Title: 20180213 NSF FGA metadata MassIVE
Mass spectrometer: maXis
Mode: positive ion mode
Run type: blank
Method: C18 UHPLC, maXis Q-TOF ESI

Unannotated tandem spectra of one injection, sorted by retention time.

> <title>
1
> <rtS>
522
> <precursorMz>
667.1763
m/z	Abund
622.0297	18
430.0872	16
429.0863	25
361.0284	27
360.0328	40
359.0294	100
355.0719	38
342.0226	25
341.0194	83
299.0631	26
285.0097	24
239.0943	40
225.0452	54
221.0823	22
207.0347	17
167.0563	27
149.0465	26
147.0668	20

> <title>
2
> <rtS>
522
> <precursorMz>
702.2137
m/z	Abund
429.0818	15
372.1050	12
371.1034	14
360.0291	17
359.0271	31
357.0637	26
356.0693	29
355.0703	100
342.0226	12
341.0196	35
300.0648	17
299.0641	53
285.0099	43
281.0538	25
266.9987	16
225.0452	12
223.0646	50
167.0568	14

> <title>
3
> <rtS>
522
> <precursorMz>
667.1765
m/z	Abund
623.0558	23
622.0305	68
429.0938	33
360.0386	35
359.0270	83
355.0705	42
342.0212	26
341.0161	100
299.0638	31
286.0101	22
285.0179	39
281.0502	40
266.9987	26
239.0954	39
225.0455	33
221.0859	43
149.0445	40
147.0668	28

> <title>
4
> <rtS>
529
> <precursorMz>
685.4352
m/z	Abund
685.4315	100
683.4403	14
564.5096	18
552.3270	14
429.0786	16
402.1978	13
359.0258	22
355.0710	27
351.1355	12
342.7766	18
341.0479	13
333.2945	12
284.2232	15
283.0969	14
245.2253	12
223.0686	11
190.9006	15
173.1161	14

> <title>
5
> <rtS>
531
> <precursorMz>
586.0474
m/z	Abund
584.2765	10
569.9954	9
558.0135	100
557.9072	6
542.1045	8
495.9949	13
494.0110	10
462.9492	12
449.1545	12
431.0137	12
416.9453	18
398.8609	9
371.9638	9
360.8304	8
330.0418	9
207.0866	10
191.9629	12
191.9008	10

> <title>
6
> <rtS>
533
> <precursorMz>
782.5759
m/z	Abund
780.6665	5
780.5884	7
758.0050	7
648.5135	5
640.2252	6
616.5143	6
577.5166	10
576.5131	5
490.0936	6
479.1624	6
405.0526	5
318.9875	7
283.8936	8
249.1589	7
207.9978	6
185.0811	8
184.0756	100
184.0100	10

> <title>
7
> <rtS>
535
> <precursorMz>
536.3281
m/z	Abund
534.4853	10
479.2979	11
408.7806	22
366.1724	27
365.1677	86
363.7920	35
318.7986	28
310.1082	21
309.1012	64
307.7963	12
283.2890	11
282.2823	100
281.2952	12
253.9764	10
253.0431	89
225.0422	14
208.8603	10
95.0881	10

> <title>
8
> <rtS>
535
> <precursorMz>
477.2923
m/z	Abund
416.8332	11
396.9668	12
371.8035	8
309.0983	50
285.8089	8
281.8282	8
277.8777	8
265.1273	8
254.0473	28
253.0434	100
179.0893	13
177.0142	13
156.0179	4
138.0087	13

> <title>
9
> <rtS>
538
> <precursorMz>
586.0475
m/z	Abund
586.0450	27
583.2595	16
559.0300	16
558.0132	100
525.1707	11
504.0147	12
455.9987	18
413.9994	10
413.9340	11
392.0465	14
351.9501	15
334.9500	11
312.0083	10
307.9696	12
280.2588	11
248.9939	11
168.0009	14
123.1217	13

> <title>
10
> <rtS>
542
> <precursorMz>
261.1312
m/z	Abund
228.8899	83
223.0648	91
204.8506	100
191.0890	73
164.0712	97

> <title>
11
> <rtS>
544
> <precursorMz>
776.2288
m/z	Abund
446.1144	17
431.0865	14
430.0942	18
429.0905	17
415.0468	16
372.1004	21
371.0956	42
359.0355	27
358.0686	20
356.0710	31
355.0676	100
341.0221	22
300.0594	23
299.0647	56
285.0190	29
281.0491	16
225.0401	22
149.0458	18

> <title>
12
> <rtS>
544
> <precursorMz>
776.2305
m/z	Abund
429.0893	24
371.0989	22
360.0297	8
359.0277	29
357.0689	18
356.0721	23
355.0705	100
342.0197	9
341.0194	18
301.0587	8
300.0675	10
299.0617	35
285.0093	20
281.0512	26
266.9974	12
225.0466	11
223.0648	26
167.0556	9
